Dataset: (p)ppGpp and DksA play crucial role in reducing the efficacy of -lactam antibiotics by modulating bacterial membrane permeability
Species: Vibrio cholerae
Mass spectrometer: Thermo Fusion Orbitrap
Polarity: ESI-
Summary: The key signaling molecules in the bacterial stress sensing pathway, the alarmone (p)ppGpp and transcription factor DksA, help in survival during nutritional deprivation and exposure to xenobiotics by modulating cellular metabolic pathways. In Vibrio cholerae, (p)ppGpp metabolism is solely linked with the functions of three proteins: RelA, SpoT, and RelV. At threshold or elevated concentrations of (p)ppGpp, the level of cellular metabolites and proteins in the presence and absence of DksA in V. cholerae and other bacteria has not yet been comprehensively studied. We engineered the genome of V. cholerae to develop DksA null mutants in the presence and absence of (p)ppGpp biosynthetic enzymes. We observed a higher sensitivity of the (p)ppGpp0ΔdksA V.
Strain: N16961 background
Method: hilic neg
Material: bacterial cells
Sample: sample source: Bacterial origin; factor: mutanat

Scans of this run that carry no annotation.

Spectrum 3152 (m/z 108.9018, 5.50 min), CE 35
81.040(1.00)|67.671(0.97)|51.219(0.94)|78.762(0.90)|76.486(0.89)|79.472(0.87)

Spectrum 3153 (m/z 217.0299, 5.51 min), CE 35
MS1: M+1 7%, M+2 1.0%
59.014(1.00)|174.992(0.33)|181.071(0.03)|209.778(0.03)|143.880(0.02)|75.895(0.02)|77.957(0.02)

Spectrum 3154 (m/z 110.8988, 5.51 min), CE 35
67.010(1.00)|54.210(1.00)|104.323(0.94)|67.128(0.93)|67.232(0.90)|81.971(0.85)|55.596(0.84)

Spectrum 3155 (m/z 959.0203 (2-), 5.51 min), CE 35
78.959(1.00)|603.262(0.17)|959.017(0.14)|158.925(0.13)|442.194(0.13)|157.917(0.10)|128.035(0.07)|96.969(0.07)|907.615(0.05)|145.061(0.05)|127.051(0.05)|88.040(0.05)|225.979(0.05)|207.077(0.05)

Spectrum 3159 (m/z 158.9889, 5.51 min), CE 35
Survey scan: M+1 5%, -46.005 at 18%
59.014(1.00)|61.018(0.06)|60.017(0.03)

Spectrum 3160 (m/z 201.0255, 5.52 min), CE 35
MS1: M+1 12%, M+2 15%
59.013(1.00)|164.835(0.43)|149.990(0.12)|150.004(0.11)|149.982(0.09)|150.027(0.09)|191.068(0.09)|60.069(0.08)|157.034(0.08)|151.067(0.08)|157.876(0.08)|58.044(0.08)|143.096(0.07)|181.121(0.07)

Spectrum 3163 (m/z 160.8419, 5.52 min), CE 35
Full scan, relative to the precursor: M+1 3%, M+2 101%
160.841(1.00)|59.013(0.29)|72.025(0.16)|72.022(0.13)|88.077(0.12)

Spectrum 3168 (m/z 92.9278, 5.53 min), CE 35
59.013(1.00)|65.014(0.82)|53.195(0.63)|89.294(0.63)|67.542(0.60)|76.030(0.57)|55.799(0.53)

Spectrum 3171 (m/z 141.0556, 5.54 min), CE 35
59.014(1.00)

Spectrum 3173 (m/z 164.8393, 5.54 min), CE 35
121.029(1.00)|164.836(0.97)|75.008(0.47)|82.902(0.28)

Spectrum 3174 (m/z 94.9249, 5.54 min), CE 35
64.549(1.00)|53.461(0.77)

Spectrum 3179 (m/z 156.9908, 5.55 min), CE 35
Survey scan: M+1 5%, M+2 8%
59.013(1.00)

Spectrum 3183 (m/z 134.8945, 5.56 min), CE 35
134.894(1.00)|99.925(0.40)|59.013(0.33)|75.008(0.26)|92.025(0.20)

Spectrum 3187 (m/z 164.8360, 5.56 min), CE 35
121.029(1.00)|75.008(0.70)|164.835(0.34)|149.009(0.22)

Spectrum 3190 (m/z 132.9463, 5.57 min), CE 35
59.014(1.00)|59.015(0.19)|91.033(0.18)|98.903(0.17)

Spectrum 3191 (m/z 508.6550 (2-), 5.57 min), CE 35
78.959(1.00)|134.047(0.26)|382.551(0.24)|173.543(0.19)|339.078(0.18)|686.141(0.16)|357.088(0.10)|315.022(0.09)|108.901(0.08)|158.925(0.08)|346.056(0.08)|408.012(0.07)|779.571(0.06)|874.048(0.06)

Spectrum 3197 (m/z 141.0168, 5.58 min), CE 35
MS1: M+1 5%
59.014(1.00)

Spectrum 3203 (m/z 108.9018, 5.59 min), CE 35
83.013(1.00)|87.350(0.99)|57.004(0.99)|70.166(0.93)|50.180(0.87)|60.549(0.83)|52.213(0.83)|57.258(0.82)|54.389(0.80)

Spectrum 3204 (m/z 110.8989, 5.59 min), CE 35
59.745(1.00)|103.828(1.00)|58.439(0.89)

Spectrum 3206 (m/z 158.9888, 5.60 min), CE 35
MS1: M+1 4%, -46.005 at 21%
59.014(1.00)|61.018(0.05)|60.017(0.03)

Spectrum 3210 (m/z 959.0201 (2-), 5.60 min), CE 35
78.959(1.00)|959.014(0.25)|603.264(0.15)|442.193(0.14)|1514.197(0.12)|808.273(0.11)|963.978(0.11)|890.796(0.10)|1255.845(0.10)|940.425(0.10)|170.215(0.10)|347.019(0.10)|576.215(0.10)|736.364(0.10)

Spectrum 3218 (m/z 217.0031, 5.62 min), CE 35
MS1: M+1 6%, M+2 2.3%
59.014(1.00)|174.992(0.26)|217.003(0.06)|132.981(0.03)|57.961(0.02)

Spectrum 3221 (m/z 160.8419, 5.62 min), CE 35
160.842(1.00)|59.013(0.54)|71.013(0.25)|71.099(0.25)|85.892(0.23)|57.081(0.22)|60.027(0.22)|80.970(0.22)

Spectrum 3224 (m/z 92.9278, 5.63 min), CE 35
65.014(1.00)|59.013(0.43)|59.135(0.42)|53.258(0.42)|88.392(0.40)|64.688(0.38)|90.508(0.36)|50.770(0.34)|71.592(0.34)

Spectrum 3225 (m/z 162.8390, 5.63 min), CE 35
162.838(1.00)|61.988(0.77)|161.013(0.35)|125.158(0.33)|55.003(0.32)|52.010(0.31)

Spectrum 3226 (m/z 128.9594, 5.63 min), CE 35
126.834(1.00)|72.618(0.91)|55.724(0.85)|60.383(0.85)|69.594(0.83)|50.103(0.78)|66.392(0.77)

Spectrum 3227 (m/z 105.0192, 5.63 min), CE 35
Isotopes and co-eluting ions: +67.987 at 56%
59.014(1.00)

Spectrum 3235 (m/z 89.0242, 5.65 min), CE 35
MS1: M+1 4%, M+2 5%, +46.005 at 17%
89.024(1.00)|77.210(0.22)|50.616(0.22)|69.295(0.21)|60.900(0.19)|55.073(0.18)

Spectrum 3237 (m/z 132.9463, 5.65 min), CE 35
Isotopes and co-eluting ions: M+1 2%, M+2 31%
59.013(1.00)|125.109(0.25)|68.880(0.24)|82.018(0.24)|51.907(0.24)|62.935(0.21)

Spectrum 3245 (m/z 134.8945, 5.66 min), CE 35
134.894(1.00)|99.925(0.50)|92.025(0.30)|107.036(0.27)|75.008(0.27)|59.013(0.24)|105.058(0.17)|98.065(0.17)|96.077(0.15)

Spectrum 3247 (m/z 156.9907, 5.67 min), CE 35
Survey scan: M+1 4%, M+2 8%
59.014(1.00)

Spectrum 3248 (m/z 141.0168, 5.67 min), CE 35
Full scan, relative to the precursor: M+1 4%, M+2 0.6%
59.014(1.00)

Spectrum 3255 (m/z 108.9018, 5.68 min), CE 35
83.161(1.00)|66.161(0.95)|53.115(0.93)|77.625(0.93)|77.333(0.91)|50.414(0.90)|69.591(0.90)|66.445(0.88)|82.219(0.88)|79.235(0.86)|49.999(0.85)|63.398(0.83)

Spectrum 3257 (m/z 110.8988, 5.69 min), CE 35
104.733(1.00)|60.336(0.91)|84.456(0.81)|69.753(0.80)|55.174(0.78)|56.044(0.76)|60.357(0.75)

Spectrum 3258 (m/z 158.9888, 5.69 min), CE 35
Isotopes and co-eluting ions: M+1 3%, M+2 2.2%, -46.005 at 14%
59.014(1.00)|61.018(0.05)|60.017(0.03)

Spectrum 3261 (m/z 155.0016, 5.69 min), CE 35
59.014(1.00)|76.970(0.03)

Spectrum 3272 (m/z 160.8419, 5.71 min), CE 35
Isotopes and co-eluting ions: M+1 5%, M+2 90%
160.841(1.00)|59.013(0.87)|143.973(0.43)|141.055(0.40)|115.003(0.39)|147.010(0.35)|58.050(0.33)

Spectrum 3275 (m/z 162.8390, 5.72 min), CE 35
162.839(1.00)|61.988(0.77)|67.624(0.41)|94.646(0.39)|112.700(0.37)|90.161(0.37)|111.310(0.36)|154.108(0.36)|59.473(0.36)|51.289(0.35)|151.439(0.35)|63.330(0.34)|52.889(0.33)|90.797(0.33)

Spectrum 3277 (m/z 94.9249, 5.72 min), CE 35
55.485(1.00)|63.557(0.96)|83.473(0.94)|55.592(0.92)|76.930(0.88)|61.497(0.82)

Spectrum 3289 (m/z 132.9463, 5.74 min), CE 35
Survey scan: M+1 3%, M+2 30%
59.013(1.00)|124.872(0.24)|66.087(0.21)

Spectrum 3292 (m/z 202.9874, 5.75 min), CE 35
59.014(1.00)|143.107(0.70)|174.992(0.53)|160.977(0.23)

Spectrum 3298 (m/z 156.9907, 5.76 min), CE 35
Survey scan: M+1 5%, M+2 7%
59.014(1.00)

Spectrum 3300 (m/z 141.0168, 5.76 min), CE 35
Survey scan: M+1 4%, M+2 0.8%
59.014(1.00)

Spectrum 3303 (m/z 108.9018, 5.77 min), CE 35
60.564(1.00)|50.738(0.99)|70.130(0.88)|60.405(0.87)

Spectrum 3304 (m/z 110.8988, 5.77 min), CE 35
63.646(1.00)|60.559(0.95)|81.755(0.91)|109.252(0.86)|91.016(0.83)

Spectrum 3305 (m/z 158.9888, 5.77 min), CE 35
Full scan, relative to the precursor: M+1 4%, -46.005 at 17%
59.014(1.00)|61.018(0.05)|60.017(0.03)

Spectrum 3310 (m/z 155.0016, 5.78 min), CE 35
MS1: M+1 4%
59.014(1.00)

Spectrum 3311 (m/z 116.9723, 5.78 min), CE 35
73.029(1.00)|99.008(0.10)|59.013(0.07)|99.925(0.05)

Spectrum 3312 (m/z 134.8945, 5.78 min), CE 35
134.894(1.00)|59.013(0.50)|99.925(0.47)|107.036(0.34)|107.050(0.26)|58.065(0.23)|103.018(0.22)|75.008(0.22)

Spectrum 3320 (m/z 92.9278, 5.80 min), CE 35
65.014(1.00)|59.013(0.75)|53.647(0.72)|56.046(0.62)|53.209(0.61)|68.854(0.61)|61.349(0.61)|75.672(0.59)

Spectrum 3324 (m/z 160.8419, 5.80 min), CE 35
59.013(1.00)|71.013(0.85)|127.967(0.52)|56.994(0.44)|149.914(0.43)|74.950(0.41)

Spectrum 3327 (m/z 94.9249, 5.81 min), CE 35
76.970(1.00)|56.933(0.61)|72.989(0.50)|50.015(0.49)

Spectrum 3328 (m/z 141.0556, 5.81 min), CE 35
59.014(1.00)

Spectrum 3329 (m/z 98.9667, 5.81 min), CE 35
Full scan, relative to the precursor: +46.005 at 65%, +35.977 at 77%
60.993(1.00)|82.842(0.25)|84.987(0.23)|55.640(0.22)|73.711(0.22)|86.077(0.22)|55.651(0.22)|94.481(0.21)|86.289(0.21)|88.847(0.20)|97.321(0.19)

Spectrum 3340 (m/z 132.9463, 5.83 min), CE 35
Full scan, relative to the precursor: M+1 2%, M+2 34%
59.013(1.00)|50.739(0.22)|125.064(0.21)|53.444(0.19)

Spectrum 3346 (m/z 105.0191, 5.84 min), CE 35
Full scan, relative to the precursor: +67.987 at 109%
59.014(1.00)

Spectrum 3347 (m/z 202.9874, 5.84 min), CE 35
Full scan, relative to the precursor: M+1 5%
59.013(1.00)|143.107(0.56)|149.976(0.22)|63.938(0.18)

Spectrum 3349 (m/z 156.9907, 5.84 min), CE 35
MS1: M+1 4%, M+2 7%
59.014(1.00)

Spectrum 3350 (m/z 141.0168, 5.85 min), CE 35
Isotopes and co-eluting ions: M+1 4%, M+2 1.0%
59.014(1.00)

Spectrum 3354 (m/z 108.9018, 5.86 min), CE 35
61.666(1.00)|55.492(0.99)|87.282(0.89)|50.470(0.89)|98.310(0.88)|75.573(0.88)|74.042(0.79)|67.595(0.77)|59.606(0.74)|75.818(0.72)

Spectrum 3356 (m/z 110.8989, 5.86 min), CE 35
98.163(1.00)|77.118(0.97)|86.619(0.92)|55.558(0.90)|87.814(0.90)|99.317(0.82)|63.297(0.78)|52.490(0.78)|61.085(0.77)|83.413(0.76)

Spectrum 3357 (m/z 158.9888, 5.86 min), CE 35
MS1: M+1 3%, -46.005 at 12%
59.013(1.00)|61.018(0.05)|60.017(0.03)

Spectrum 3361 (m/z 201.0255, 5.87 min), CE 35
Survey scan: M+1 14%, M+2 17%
59.014(1.00)|74.213(0.12)|79.592(0.10)|107.998(0.09)|180.379(0.07)|154.587(0.07)

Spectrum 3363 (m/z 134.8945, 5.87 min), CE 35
134.894(1.00)|99.926(0.59)|59.013(0.25)|116.852(0.12)

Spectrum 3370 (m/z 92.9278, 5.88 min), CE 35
59.013(1.00)|65.014(0.93)|64.006(0.59)|72.987(0.56)

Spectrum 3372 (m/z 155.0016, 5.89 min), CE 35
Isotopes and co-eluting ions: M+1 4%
59.014(1.00)|76.970(0.03)

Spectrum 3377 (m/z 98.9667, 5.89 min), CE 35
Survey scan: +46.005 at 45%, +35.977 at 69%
60.993(1.00)|59.987(0.23)|94.089(0.23)|71.078(0.22)

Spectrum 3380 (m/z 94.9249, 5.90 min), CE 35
61.068(1.00)|87.022(0.91)|70.868(0.89)|71.243(0.77)|68.957(0.77)

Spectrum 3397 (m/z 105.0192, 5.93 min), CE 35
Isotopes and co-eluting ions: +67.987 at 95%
59.013(1.00)

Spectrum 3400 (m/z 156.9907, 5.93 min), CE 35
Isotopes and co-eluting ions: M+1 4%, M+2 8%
59.014(1.00)

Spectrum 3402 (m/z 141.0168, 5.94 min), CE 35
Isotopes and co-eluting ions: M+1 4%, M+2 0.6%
59.014(1.00)

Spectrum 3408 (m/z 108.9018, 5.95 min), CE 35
58.084(1.00)|96.312(0.85)|51.487(0.83)|58.278(0.83)|59.133(0.78)|52.281(0.76)|83.811(0.75)|50.124(0.72)

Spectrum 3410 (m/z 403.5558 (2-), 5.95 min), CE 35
78.959(1.00)|134.047(0.44)|158.925(0.11)|339.078(0.06)|211.001(0.06)|96.969(0.06)|728.151(0.05)|381.089(0.05)|461.055(0.05)|272.957(0.05)|174.980(0.04)|357.088(0.04)|336.029(0.04)|315.021(0.03)

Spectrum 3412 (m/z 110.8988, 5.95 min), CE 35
70.218(1.00)|56.397(1.00)|95.300(0.98)|72.459(0.91)|106.890(0.90)

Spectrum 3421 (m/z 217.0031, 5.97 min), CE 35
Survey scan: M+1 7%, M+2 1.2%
59.013(1.00)|174.992(0.30)|217.003(0.06)|85.084(0.03)|160.958(0.03)

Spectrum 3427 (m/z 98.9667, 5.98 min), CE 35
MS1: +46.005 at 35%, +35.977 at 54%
60.993(1.00)|59.293(0.20)|65.777(0.19)|59.912(0.19)|93.176(0.18)|51.047(0.18)|70.367(0.17)|53.824(0.17)|71.451(0.17)|63.451(0.16)

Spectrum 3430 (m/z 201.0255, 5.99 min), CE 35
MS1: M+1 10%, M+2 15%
59.014(1.00)|173.972(0.14)|181.942(0.13)|62.923(0.12)|99.058(0.12)

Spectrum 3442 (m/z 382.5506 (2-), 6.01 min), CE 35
78.959(1.00)|134.047(0.55)|158.925(0.15)|339.079(0.15)|357.088(0.12)|184.001(0.11)|686.139(0.10)|687.141(0.09)|108.901(0.09)|160.954(0.09)|62.339(0.09)|353.751(0.09)|444.110(0.08)|60.148(0.08)

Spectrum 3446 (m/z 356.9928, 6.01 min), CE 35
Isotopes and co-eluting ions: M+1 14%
266.997(1.00)|184.001(0.85)|59.013(0.73)|78.959(0.63)|356.992(0.58)|231.078(0.56)|111.020(0.55)|88.882(0.47)|290.054(0.44)|292.921(0.41)|274.951(0.40)|66.894(0.40)|52.922(0.38)|125.975(0.36)

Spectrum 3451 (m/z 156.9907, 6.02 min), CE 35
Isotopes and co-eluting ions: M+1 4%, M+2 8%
59.014(1.00)

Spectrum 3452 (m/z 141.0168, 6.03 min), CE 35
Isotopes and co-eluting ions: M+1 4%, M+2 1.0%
59.014(1.00)

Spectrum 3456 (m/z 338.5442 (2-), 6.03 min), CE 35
78.959(1.00)|111.020(0.92)|158.925(0.72)|89.024(0.42)|402.995(0.33)|274.093(0.32)|142.050(0.23)|96.969(0.21)|100.040(0.20)|354.059(0.11)|305.020(0.10)|272.956(0.10)|282.038(0.09)|59.013(0.09)

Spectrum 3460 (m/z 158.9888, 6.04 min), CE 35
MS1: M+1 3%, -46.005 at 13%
59.014(1.00)|61.018(0.05)|60.017(0.02)

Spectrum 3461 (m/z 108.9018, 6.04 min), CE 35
72.018(1.00)|64.589(0.97)|52.876(0.94)|59.743(0.89)|57.552(0.88)|53.837(0.88)|59.626(0.86)|55.557(0.86)

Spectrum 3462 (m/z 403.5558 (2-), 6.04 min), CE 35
78.959(1.00)|134.047(0.37)|272.957(0.12)|211.001(0.12)|158.925(0.10)|101.299(0.09)|339.077(0.09)|117.561(0.09)|142.882(0.09)|585.796(0.09)|334.443(0.08)|55.132(0.08)|80.034(0.08)|581.905(0.08)

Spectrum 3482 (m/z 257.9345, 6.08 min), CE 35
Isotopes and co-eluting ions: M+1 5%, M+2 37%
184.001(1.00)|146.045(0.24)|156.070(0.16)|66.064(0.14)

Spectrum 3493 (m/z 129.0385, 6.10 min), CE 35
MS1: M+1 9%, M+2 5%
78.898(1.00)|68.032(0.91)

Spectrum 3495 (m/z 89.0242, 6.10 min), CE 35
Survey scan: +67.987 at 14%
89.024(1.00)|60.993(0.27)

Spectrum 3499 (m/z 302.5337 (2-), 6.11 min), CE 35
78.959(1.00)|111.020(0.71)|96.969(0.48)|146.045(0.47)|128.035(0.34)|133.014(0.34)|158.925(0.30)|282.039(0.25)|174.179(0.22)|291.833(0.22)|217.086(0.21)|72.340(0.21)|95.362(0.21)|252.551(0.21)

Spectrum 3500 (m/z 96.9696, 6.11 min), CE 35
79.957(1.00)|60.993(0.08)|78.959(0.04)

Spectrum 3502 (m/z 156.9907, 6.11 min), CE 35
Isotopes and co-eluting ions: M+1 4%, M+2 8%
59.013(1.00)
